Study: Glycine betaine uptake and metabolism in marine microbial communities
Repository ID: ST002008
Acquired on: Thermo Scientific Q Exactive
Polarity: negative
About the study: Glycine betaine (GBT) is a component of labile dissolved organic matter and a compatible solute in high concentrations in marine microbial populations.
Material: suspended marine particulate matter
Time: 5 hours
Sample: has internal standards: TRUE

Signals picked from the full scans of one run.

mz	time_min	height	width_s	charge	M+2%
131.0353	1.12	1.1e6	8	-	-
105.0447	1.12	1.0e6	4	-	-
133.0510	1.12	9.7e5	6	-	-
82.0286	1.12	9.7e5	7	-	-
68.0130	1.12	9.2e5	7	-	-
136.0506	1.12	9.2e5	8	-	-
148.0507	1.12	9.1e5	4	-	-
157.0511	1.12	8.8e5	4	-	-
150.0665	1.12	8.4e5	6	-	-
147.0667	1.12	8.0e5	9	-	-
163.0617	1.12	8.0e5	6	-	-
159.0668	1.12	8.0e5	4	-	-
134.0350	1.12	7.9e5	6	-	-
123.0553	1.12	7.8e5	6	-	-
60.9667	1.13	1.1e6	5	-	-
60.9829	1.15	1.3e6	10	-	-
132.0557	1.18	1.6e6	4	-	-
107.0352	1.19	2.6e6	4	-	-
92.0242	1.26	8.4e5	13	-	-
60.9957	1.27	6.8e6	38	-	-
60.9831	1.29	1.3e6	9	-	-
94.9794	1.32	1.5e6	24	-	-
61.0009	1.35	1.3e6	11	-	-
60.9831	1.35	1.2e6	5	-	-
106.0399	1.37	2.1e7	3	1	-
107.0351	1.37	3.8e6	4	-	-
132.0557	1.37	2.9e6	3	-	-
91.0290	1.37	2.0e6	4	-	-
120.0556	1.37	1.7e6	3	-	-
145.0510	1.37	1.6e6	6	-	-
109.0396	1.37	1.6e6	4	-	-
130.0401	1.37	1.4e6	6	-	-
121.0509	1.37	1.3e6	3	-	-
133.0509	1.37	1.3e6	6	-	-
171.0669	1.37	1.3e6	6	-	-
157.0512	1.37	1.3e6	6	-	-
131.0353	1.37	1.2e6	6	-	-
105.0447	1.37	1.1e6	4	-	-
147.0667	1.37	8.4e5	6	-	-
163.0617	1.37	7.9e5	6	-	-
61.9871	1.40	2.6e6	16	-	-
106.0400	1.45	6.6e6	8	-	-
132.0557	1.46	1.1e6	5	-	-
94.9795	1.52	1.6e6	52	-	-
60.9831	1.56	1.4e6	12	-	-
60.9667	1.56	1.1e6	5	-	-
106.0400	1.60	1.4e7	5	1	1
107.0352	1.60	3.1e6	5	1	-
132.0558	1.60	2.2e6	4	-	-
130.0401	1.60	9.5e5	5	-	-
121.0509	1.60	9.2e5	5	-	-
171.0669	1.60	8.9e5	4	-	-
105.0447	1.60	8.8e5	5	-	-
83.0239	1.62	3.4e6	6	-	-
109.0397	1.62	2.0e6	6	-	-
91.0290	1.62	1.5e6	6	-	-
82.0399	1.62	1.2e6	7	-	-
145.0511	1.62	1.2e6	5	-	-
120.0557	1.62	1.1e6	4	-	-
92.0243	1.62	1.0e6	6	-	-
136.0507	1.62	7.8e5	6	-	-
60.9831	1.65	1.4e6	11	-	-
65.0133	1.65	1.1e6	8	-	-
61.0004	1.68	1.4e6	30	-	-
132.0557	1.75	1.4e6	6	-	-
60.9839	1.82	1.0e6	5	-	-
199.1699	1.90	9.3e5	8	-	-
60.9831	1.92	1.3e6	24	-	-
60.9667	1.97	1.4e6	7	-	-
107.0352	1.98	2.5e6	6	-	-
82.0399	1.98	1.1e6	6	-	-
65.0134	1.98	9.6e5	6	-	-
61.0169	2.00	9.0e5	13	-	-
171.1384	2.01	1.8e6	14	1	-
173.1177	2.01	1.2e6	7	-	-
212.0748	2.03	1.1e8	10	1	4
61.9871	2.03	2.4e6	12	-	-
61.0006	2.04	1.4e6	21	-	-
157.1226	2.06	5.1e6	8	1	-
60.9879	2.08	7.2e6	115	-	-
61.0010	2.08	1.2e6	6	-	-
60.9833	2.14	1.5e6	17	-	-
143.1069	2.15	3.7e6	8	1	-
129.0912	2.31	1.5e6	7	-	-
60.9829	2.33	1.3e6	14	-	-
109.0397	2.39	1.8e6	9	-	-
132.0558	2.40	1.2e6	8	-	-
60.9830	2.47	1.3e6	19	-	-
106.0400	2.48	1.3e7	8	-	-
83.0239	2.48	3.0e6	5	-	-
107.0352	2.48	2.7e6	8	-	-
82.0399	2.48	2.0e6	4	-	-
91.0290	2.48	1.8e6	4	-	-
145.0511	2.48	1.4e6	4	-	-
92.0243	2.48	1.2e6	6	-	-
65.0133	2.48	1.1e6	5	-	-
120.0557	2.48	8.3e5	8	-	-
115.0754	2.53	5.3e6	6	1	-
61.0005	2.53	1.4e6	29	-	-
60.9827	2.53	9.5e5	5	-	-
131.0704	2.57	1.0e6	6	-	-
60.9958	2.67	7.1e6	88	-	-
91.0209	2.68	1.9e7	6	1	4
74.9896	2.68	1.5e6	6	-	-
237.1245	2.68	1.3e6	5	-	-
167.0868	2.68	1.2e6	5	-	-
60.9667	2.68	9.5e5	6	-	-
92.0205	2.68	8.7e5	6	-	-
173.1177	2.68	8.5e5	5	-	-
209.0453	2.70	6.2e6	4	-	-
101.0597	2.70	4.1e6	4	-	-
121.0285	2.70	3.6e6	5	-	-
357.0622	2.70	2.1e6	4	-	-
124.9904	2.70	1.8e6	5	-	-
178.0265	2.70	1.1e6	5	-	-
96.9590	2.70	8.3e5	5	-	-
61.0003	2.76	1.4e6	26	-	-
61.1145	2.79	8.8e5	19	-	-
82.0399	2.81	8.0e5	8	-	-
60.9831	2.84	1.5e6	29	-	-
60.0080	2.85	3.0e6	101	-	-
106.0400	2.92	7.8e6	7	-	-
107.0352	2.92	2.2e6	4	-	-
132.0557	2.92	1.3e6	4	-	-
80.9640	2.95	1.2e6	154	-	-
337.9065	2.95	1.0e6	62	-	-
91.0291	2.96	9.9e5	4	-	-
61.9871	2.99	2.5e6	52	-	-
61.0166	3.04	7.9e5	4	-	-
106.0400	3.06	9.9e6	4	-	-
107.0352	3.06	2.5e6	4	-	-
83.0239	3.06	2.2e6	4	-	-
65.0133	3.06	1.8e6	5	-	-
109.0397	3.06	1.7e6	4	-	-
91.0290	3.06	1.4e6	4	-	-
82.0399	3.06	1.4e6	4	-	-
132.0557	3.06	1.1e6	4	-	-
92.0243	3.06	1.1e6	5	-	-
60.9667	3.06	1.0e6	3	-	-
145.0511	3.06	8.4e5	8	-	-
94.9795	3.12	1.7e6	55	-	-
116.9275	3.13	2.3e6	51	-	-
61.0013	3.15	1.1e6	5	-	-
60.9832	3.20	1.5e6	16	-	-
106.0400	3.31	6.1e6	4	-	-
107.0352	3.31	1.5e6	4	-	-
60.9829	3.31	1.3e6	4	-	-
94.9795	3.32	1.7e6	10	-	-
61.0002	3.39	1.3e6	35	-	-
61.9871	3.46	2.4e6	29	-	-
249.9768	3.46	9.1e5	392	-	-
129.0598	3.48	4.6e6	20	1	-
107.0352	3.48	1.6e6	10	-	-
60.9667	3.51	1.2e6	12	-	-
132.0557	3.51	9.3e5	10	-	-
106.0400	3.53	7.8e6	10	1	-
91.0290	3.53	1.0e6	12	-	-
61.0167	3.53	9.7e5	6	-	-
65.0133	3.53	9.7e5	8	-	-
60.9839	3.59	9.3e5	12	-	-
60.9829	3.66	1.6e6	10	-	-
94.9795	3.73	1.7e6	24	-	-
61.0006	3.75	1.5e6	89	-	-
106.0400	3.80	7.3e6	8	-	-
107.0352	3.80	1.1e6	10	-	-
132.0558	3.80	1.1e6	4	-	-
91.0291	3.80	8.9e5	9	-	-
94.9795	3.83	1.7e6	8	-	-
60.9829	3.85	1.4e6	12	-	-
61.0013	3.94	1.3e6	5	-	-
61.9952	3.96	1.1e7	527	-	-
60.9667	3.96	1.2e6	14	-	-
61.9871	3.97	2.2e6	20	-	-
106.0400	3.99	5.0e6	5	-	-
83.0239	3.99	1.9e6	5	-	-
109.0397	3.99	9.6e5	5	-	-
166.0536	4.03	1.0e6	495	-	-
61.9871	4.08	2.2e6	7	-	-
116.9275	4.10	1.8e6	26	-	-
61.0167	4.10	9.6e5	8	-	-
60.9825	4.17	1.1e6	7	-	-
126.9040	4.17	7.9e5	11	-	-
114.0193	4.19	1.8e6	15	-	-
115.0256	4.21	3.3e6	11	-	-
146.9651	4.27	1.2e6	22	-	-
106.0400	4.28	5.0e6	9	-	-
83.0239	4.28	1.5e6	8	-	-
107.0352	4.28	1.2e6	7	-	-
61.9871	4.30	1.7e7	18	-	-
60.9829	4.32	1.4e6	10	-	-
60.9998	4.39	1.1e6	12	-	-
60.9667	4.41	9.3e5	6	-	-
61.0166	4.49	9.5e5	6	-	-
60.8695	4.58	8.1e5	17	-	-
107.0352	4.60	9.4e5	8	-	-
60.9831	4.61	1.3e6	20	-	-
60.9879	4.66	7.1e6	141	-	-
106.0400	4.69	4.9e6	5	-	-
107.0352	4.69	1.2e6	5	-	-
109.0396	4.69	9.0e5	6	-	-
60.9829	4.74	1.4e6	5	-	-
61.0010	4.82	1.5e6	5	-	-
61.0004	4.88	1.5e6	32	-	-
60.9839	4.88	8.7e5	8	-	-
179.0869	4.91	2.6e6	36	-	-
93.0002	4.94	2.0e6	18	-	-
60.9831	4.97	1.5e6	13	-	-
60.9830	5.05	1.3e6	5	-	-
60.9667	5.10	1.0e6	5	-	-
60.9825	5.11	9.7e5	8	-	-
60.9830	5.13	1.4e6	13	-	-
60.8696	5.13	8.5e5	11	-	-
116.9275	5.15	1.3e6	94	-	-
106.0400	5.19	7.3e6	7	1	-
94.9795	5.19	3.2e6	182	-	-
107.0352	5.19	1.4e6	7	-	-
132.0558	5.19	1.0e6	5	-	-
61.0014	5.21	1.5e6	6	-	-
60.9667	5.29	1.1e6	6	-	-
61.0166	5.30	8.5e5	6	-	-
61.0004	5.32	1.5e6	29	-	-
83.0239	5.36	1.3e6	5	-	-
107.0352	5.38	1.4e6	4	-	-
145.0511	5.38	1.0e6	5	-	-
60.9832	5.41	1.3e6	11	-	-
60.0080	5.50	2.6e6	34	-	-
136.0403	5.52	4.6e6	23	-	-
60.9879	5.53	6.9e6	16	-	-
60.0080	5.64	2.6e6	23	-	-
107.0352	5.73	1.0e6	6	-	-
83.0239	5.75	1.5e6	22	-	-
109.0397	5.75	9.0e5	12	-	-
60.9958	5.82	7.3e6	162	-	-
61.0005	5.82	1.6e6	61	-	-
60.9668	5.84	1.0e6	10	-	-
106.0400	5.88	5.4e6	6	1	-
60.9879	5.93	6.9e6	15	-	-
60.9832	5.96	1.4e6	15	-	-
60.9831	6.05	9.7e5	6	-	-
60.9831	6.08	1.4e6	5	-	-
60.9667	6.10	8.5e5	8	-	-
60.8696	6.15	7.8e5	14	-	-
106.0400	6.18	3.5e6	6	-	-
60.9828	6.18	1.6e6	9	-	-
107.0352	6.18	8.7e5	6	-	-
62.9961	6.19	8.1e6	528	-	-
60.0080	6.19	2.6e6	122	-	-
60.9670	6.22	8.3e5	6	-	-
61.0167	6.24	9.8e5	5	-	-
106.0400	6.28	1.0e7	6	1	-
109.0397	6.28	1.3e6	6	-	-
82.0399	6.28	9.4e5	4	-	-
91.0291	6.28	8.8e5	7	-	-
107.0352	6.30	1.9e6	7	-	-
132.0558	6.30	1.4e6	7	-	-
130.0401	6.30	8.0e5	5	-	-
60.9833	6.46	1.4e6	28	-	-
61.9871	6.47	2.2e6	37	-	-
60.9831	6.50	1.3e6	16	-	-
106.0400	6.69	9.0e6	4	-	-
83.0239	6.69	2.2e6	4	-	-
107.0352	6.69	1.9e6	10	-	-
109.0397	6.69	1.4e6	4	-	-
91.0291	6.69	1.1e6	4	-	-
82.0399	6.69	9.1e5	4	-	-
61.9871	6.75	2.4e6	26	-	-
60.9833	6.83	1.2e6	18	-	-
60.9668	6.83	9.5e5	11	-	-
61.0005	6.89	1.2e6	15	-	-
91.0290	6.91	1.1e6	5	-	-
145.0510	6.91	9.4e5	4	-	-
126.9971	6.91	8.5e5	19	-	-
124.9904	6.96	3.7e6	32	-	-
60.9832	7.00	1.2e6	25	-	-
248.9734	7.02	4.4e7	518	-	-
107.0352	7.02	4.1e6	4	-	-
132.0557	7.02	1.4e6	5	-	-
121.0509	7.02	1.4e6	4	-	-
133.0510	7.02	8.7e5	4	-	-
163.0618	7.02	7.8e5	5	-	-
106.0400	7.03	7.0e6	9	1	-
109.0397	7.10	1.3e6	10	-	-
303.6815	7.19	1.6e6	51	-	-
106.0400	7.29	1.0e7	5	-	-
107.0352	7.29	2.9e6	4	-	-
132.0558	7.29	1.9e6	4	-	-
91.0290	7.29	1.1e6	6	-	-
120.0557	7.29	1.1e6	4	-	-
130.0401	7.29	1.0e6	4	-	-
131.0354	7.29	9.5e5	6	-	-
171.0670	7.29	9.4e5	4	-	-
145.0511	7.29	8.5e5	6	-	-
118.0400	7.29	7.8e5	4	-	-
121.0509	7.29	7.8e5	4	-	-
60.9829	7.30	1.2e6	15	-	-
140.9184	7.36	3.5e6	25	-	-
142.9164	7.38	3.8e6	32	-	-
61.0005	7.38	1.5e6	54	-	-
78.9177	7.40	3.0e7	27	-	-
80.9157	7.41	3.6e7	27	-	-
94.9795	7.41	1.8e6	12	-	-
180.8415	7.43	1.8e6	36	-	-
60.9831	7.43	1.5e6	22	-	-
121.0509	7.43	1.1e6	7	-	-
61.0166	7.43	7.9e5	12	-	-
178.8435	7.44	1.9e6	36	-	-
262.7388	7.46	1.3e6	20	1	95
106.0400	7.47	1.6e7	4	1	-
107.0352	7.47	4.1e6	4	-	-
132.0558	7.47	2.2e6	7	-	-
91.0290	7.47	1.8e6	4	-	-
109.0397	7.47	1.7e6	15	-	-
120.0557	7.47	1.5e6	4	-	-
145.0511	7.47	1.3e6	6	-	-
131.0354	7.47	1.3e6	6	-	-
118.0400	7.47	1.1e6	4	-	-
130.0401	7.47	1.1e6	4	-	-
105.0447	7.47	1.1e6	4	-	-
171.0669	7.47	9.7e5	5	-	-
157.0512	7.47	9.0e5	4	-	-
133.0510	7.47	9.0e5	4	-	-
159.0669	7.47	8.4e5	5	-	-
180.8264	7.47	7.8e5	21	-	-
60.9667	7.49	1.1e6	12	-	-
182.8244	7.50	1.4e6	47	-	-
60.9958	7.58	7.5e6	84	-	-
145.0510	7.65	8.2e5	6	-	-
60.9879	7.66	7.6e6	130	-	-
140.9184	7.66	2.4e6	21	-	-
305.6796	7.66	8.9e5	50	-	-
60.9829	7.74	1.3e6	7	-	-
61.0005	7.75	1.4e6	29	-	-
60.9833	7.77	1.2e6	5	-	-
60.9830	7.81	1.3e6	7	-	-
107.0352	8.02	1.3e6	6	-	-
60.9831	8.13	1.4e6	25	-	-
61.0016	8.13	7.9e5	14	-	-
75.0076	8.14	1.3e6	53	-	-
94.9795	8.18	2.2e6	69	-	-
61.0004	8.18	1.4e6	19	-	-
60.9668	8.18	1.2e6	6	-	-
60.9958	8.21	7.4e6	56	-	-
60.0080	8.22	2.5e6	33	-	-
106.0400	8.25	3.7e6	5	-	-
107.0352	8.25	1.0e6	5	-	-
132.0558	8.25	8.3e5	5	-	-
61.0007	8.28	1.2e6	21	-	-
169.8333	8.30	8.7e5	20	-	-
107.0352	8.33	1.8e6	4	-	-
60.9825	8.38	9.9e5	7	-	-
98.9657	8.41	1.0e6	8	-	-
60.9832	8.43	1.2e6	22	-	-
134.8937	8.44	2.7e6	15	-	-
155.9103	8.47	1.3e6	21	1	78
151.0253	8.49	1.2e6	36	-	-
134.8937	8.52	3.2e6	20	-	-
136.8907	8.52	1.0e6	31	-	-
61.0166	8.59	8.4e5	10	-	-
132.0558	8.63	1.0e6	6	-	-
107.0352	8.63	1.0e6	7	-	-
132.8669	8.63	9.0e5	69	-	-
92.9269	8.65	1.6e6	16	-	-
61.0006	8.65	1.0e6	18	-	-
153.0387	8.74	1.8e6	13	-	-
150.0413	8.74	1.7e6	14	1	-
94.9239	8.76	1.2e6	22	-	-
92.9269	8.82	1.7e6	12	-	-
94.9239	8.84	1.2e6	14	-	-
155.0012	8.91	1.3e6	38	-	-
61.9871	8.95	1.5e6	8	-	-
92.9269	8.99	1.6e6	7	-	-
60.9879	9.13	2.9e6	16	-	-
61.9871	9.21	1.9e6	7	-	-
94.9239	9.32	9.5e5	16	-	-
61.9871	9.36	2.3e6	15	-	-
70.9449	9.43	1.2e6	21	-	-
72.9419	9.43	1.0e6	21	-	-
96.9687	9.50	1.2e7	54	1	40
94.9239	9.50	1.0e6	4	-	-
92.9269	9.54	1.6e6	32	-	-
130.8883	9.55	7.6e6	7	1	40
128.8912	9.55	6.2e6	7	1	-
155.9103	9.57	1.1e6	6	-	-
157.9075	9.57	7.9e5	6	-	-
134.8937	9.58	1.8e6	10	-	-
61.0011	9.58	8.0e5	7	-	-
106.0400	9.60	7.6e6	6	1	-
107.0352	9.60	2.1e6	4	-	-
83.0239	9.60	1.8e6	5	-	-
109.0397	9.60	1.5e6	4	-	-
132.0557	9.60	1.1e6	7	-	-
145.0512	9.60	1.1e6	5	-	-
65.0133	9.60	9.2e5	5	-	-
91.0290	9.60	8.9e5	4	-	-
92.0243	9.60	8.0e5	4	-	-
61.9871	9.66	2.5e6	90	-	-
61.0004	9.66	1.4e6	57	-	-
60.9827	9.70	1.1e6	19	-	-
60.9834	9.76	1.4e6	13	-	-
167.0204	9.79	3.7e6	11	1	-
